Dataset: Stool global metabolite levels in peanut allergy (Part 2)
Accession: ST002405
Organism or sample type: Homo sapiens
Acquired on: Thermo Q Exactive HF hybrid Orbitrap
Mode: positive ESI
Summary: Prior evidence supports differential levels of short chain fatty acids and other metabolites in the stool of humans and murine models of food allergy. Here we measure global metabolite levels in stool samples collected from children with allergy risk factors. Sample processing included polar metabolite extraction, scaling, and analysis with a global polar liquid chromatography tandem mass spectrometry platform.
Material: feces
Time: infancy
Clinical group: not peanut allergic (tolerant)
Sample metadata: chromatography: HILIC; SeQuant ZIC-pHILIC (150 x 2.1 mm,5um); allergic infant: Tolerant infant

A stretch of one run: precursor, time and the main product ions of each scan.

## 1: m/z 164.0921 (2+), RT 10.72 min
#m/z (Th)  Height [%]
164.092  81
146.081  100
128.071  28
118.087  46
101.060  20
100.076  51
100.025  13
86.061  4
83.050  26
82.066  43
74.025  33
73.066  4
57.034  5
55.055  8

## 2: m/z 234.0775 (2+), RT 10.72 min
#m/z (Th)  Height [%]
234.077  100
217.107  4
216.123  3
216.086  13
198.076  7
188.092  10
170.082  3
168.066  3
144.993  79
112.073  17
99.044  2
96.220  2
90.056  4
77.937  3

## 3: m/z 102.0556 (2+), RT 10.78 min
#m/z (Th)  Height [%]
102.056  17
84.045  15
56.050  100

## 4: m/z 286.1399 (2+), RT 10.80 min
#m/z (Th)  Height [%]
286.140  98
268.129  2
240.135  4
196.109  4
185.092  100
168.113  3
129.066  4
124.076  5
114.055  8
100.040  14
86.061  5
85.077  3
68.050  4
56.050  8

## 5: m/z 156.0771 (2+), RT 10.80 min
#m/z (Th)  Height [%]
156.077  37
110.072  100
95.061  6
93.045  9
83.061  16
82.053  5
56.050  3

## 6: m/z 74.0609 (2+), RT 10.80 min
#m/z (Th)  Height [%]
89.958  2
89.778  2
85.742  2
85.736  2
85.675  2
81.967  2
78.451  2
77.937  2
74.061  100
58.931  2
57.034  39
56.050  88

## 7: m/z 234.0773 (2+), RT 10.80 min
#m/z (Th)  Height [%]
234.077  100
217.108  5
216.122  2
216.086  9
198.076  3
192.087  5
188.093  10
144.993  71
128.071  3
112.074  15
84.045  2
81.989  2
81.890  2
60.045  7

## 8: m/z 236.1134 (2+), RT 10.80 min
#m/z (Th)  Height [%]
236.114  27
218.103  100
200.092  23
182.082  12
98.061  6
97.029  6
87.100  11
87.045  10
86.097  22
86.061  10
69.034  4

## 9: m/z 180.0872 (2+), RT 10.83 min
#m/z (Th)  Height [%]
180.088  34
162.076  100
144.066  34
134.082  9
126.056  15
121.772  7
114.056  8
98.061  16
96.045  15
85.029  17
84.045  67
78.868  7
72.045  35
60.045  23

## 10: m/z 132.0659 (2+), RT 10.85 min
#m/z (Th)  Height [%]
132.066  65
115.051  2
114.056  6
90.056  5
86.097  38
86.061  100
85.029  2
72.045  7
68.050  45
58.066  2

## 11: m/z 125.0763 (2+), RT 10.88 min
#m/z (Th)  Height [%]
125.076  10
107.066  29
89.056  3
78.068  100
60.057  58

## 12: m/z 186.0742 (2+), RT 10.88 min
#m/z (Th)  Height [%]
186.074  100
184.470  2
168.063  23
159.058  2
144.066  3
140.071  3
138.560  2
138.055  6
85.666  2
81.826  2
78.426  2
78.379  2
78.328  2
77.940  2

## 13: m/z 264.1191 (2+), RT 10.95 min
#m/z (Th)  Height [%]
264.119  100
132.077  66
90.056  20
87.056  1

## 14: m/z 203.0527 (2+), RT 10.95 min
#m/z (Th)  Height [%]
218.876  1
203.053  100
186.112  6
185.129  1
184.469  1
144.066  1
140.107  8
130.087  11
112.076  1
107.872  1
86.098  1
84.081  20
70.691  1
56.050  1

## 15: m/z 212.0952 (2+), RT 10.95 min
#m/z (Th)  Height [%]
212.095  100
168.069  1
123.011  3
90.092  3
88.076  1
72.082  4
59.050  1
58.066  4

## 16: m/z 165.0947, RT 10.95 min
#m/z (Th)  Height [%]
147.085  4
129.075  4
119.090  6
118.080  100
102.072  6
102.064  4
101.080  8
100.056  10
89.069  16
88.061  5
84.053  5
83.069  6
74.024  4
60.058  3

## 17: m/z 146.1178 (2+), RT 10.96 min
#m/z (Th)  Height [%]
146.118  100
128.071  12
101.060  5
100.076  67
87.045  48
86.061  9
84.045  11
83.050  12
82.066  43
74.025  9
72.082  6
60.082  29
56.050  3
55.055  6

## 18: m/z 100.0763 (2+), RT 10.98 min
#m/z (Th)  Height [%]
100.076  100
86.686  2
86.623  2
86.357  2
83.086  6
83.050  44
82.873  2
82.066  41
79.251  2
77.935  2
72.082  9
57.034  2
56.050  9
55.055  11

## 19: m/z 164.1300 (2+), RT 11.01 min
#m/z (Th)  Height [%]
146.081  32
128.071  30
118.087  65
101.060  38
100.076  100
83.050  45
82.066  62
75.045  3
74.024  56
73.066  9
67.042  3
57.034  10
55.055  13

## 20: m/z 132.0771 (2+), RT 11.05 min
#m/z (Th)  Height [%]
132.077  31
114.055  3
90.056  32
86.097  13
86.061  100
68.050  41
58.066  3

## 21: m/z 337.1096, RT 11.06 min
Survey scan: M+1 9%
#m/z (Th)  Height [%]
337.111  100
300.318  1
205.068  2

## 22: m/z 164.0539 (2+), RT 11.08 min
#m/z (Th)  Height [%]
146.081  30
128.071  27
118.087  64
101.060  39
100.076  100
83.050  39
82.066  59
75.045  4
74.024  51
73.066  10
72.081  2
67.042  2
57.034  9
55.055  11

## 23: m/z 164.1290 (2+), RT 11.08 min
#m/z (Th)  Height [%]
146.081  30
128.071  27
118.087  61
101.060  39
100.076  100
83.050  44
82.066  62
75.045  4
74.024  52
73.066  11
57.034  11
55.055  14

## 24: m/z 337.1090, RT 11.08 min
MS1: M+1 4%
#m/z (Th)  Height [%]
337.111  100
205.069  1

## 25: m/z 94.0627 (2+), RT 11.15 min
#m/z (Th)  Height [%]
107.878  69
96.225  66
94.063  100
90.034  68
89.959  66
85.988  68
78.753  66
78.712  76
78.678  77
77.942  72
75.148  66
72.173  65
70.443  65
59.844  62

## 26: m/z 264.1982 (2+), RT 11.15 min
#m/z (Th)  Height [%]
132.077  100
90.056  30
87.056  3

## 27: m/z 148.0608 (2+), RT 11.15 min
#m/z (Th)  Height [%]
148.061  13
120.012  8
102.001  3
88.040  100
74.007  12
70.030  8

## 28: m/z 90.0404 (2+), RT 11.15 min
#m/z (Th)  Height [%]
107.874  73
99.727  96
96.222  98
86.633  80
82.829  83
82.788  90
79.265  86
79.256  73
77.938  100
75.939  71
75.927  79
72.795  73
72.772  73
69.825  81

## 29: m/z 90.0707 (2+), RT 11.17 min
#m/z (Th)  Height [%]
107.870  63
100.673  65
87.346  99
79.959  100
79.921  71
79.915  64
79.910  62
77.936  77
76.576  74
76.551  76
73.418  80
73.394  68
70.434  62
70.429  76

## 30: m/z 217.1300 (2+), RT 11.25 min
#m/z (Th)  Height [%]
217.130  100
200.103  14
175.121  5
158.093  2
158.081  18
157.097  8
116.071  5
115.087  5
113.071  4
112.087  4
74.025  2
72.082  3
71.050  5
70.066  29
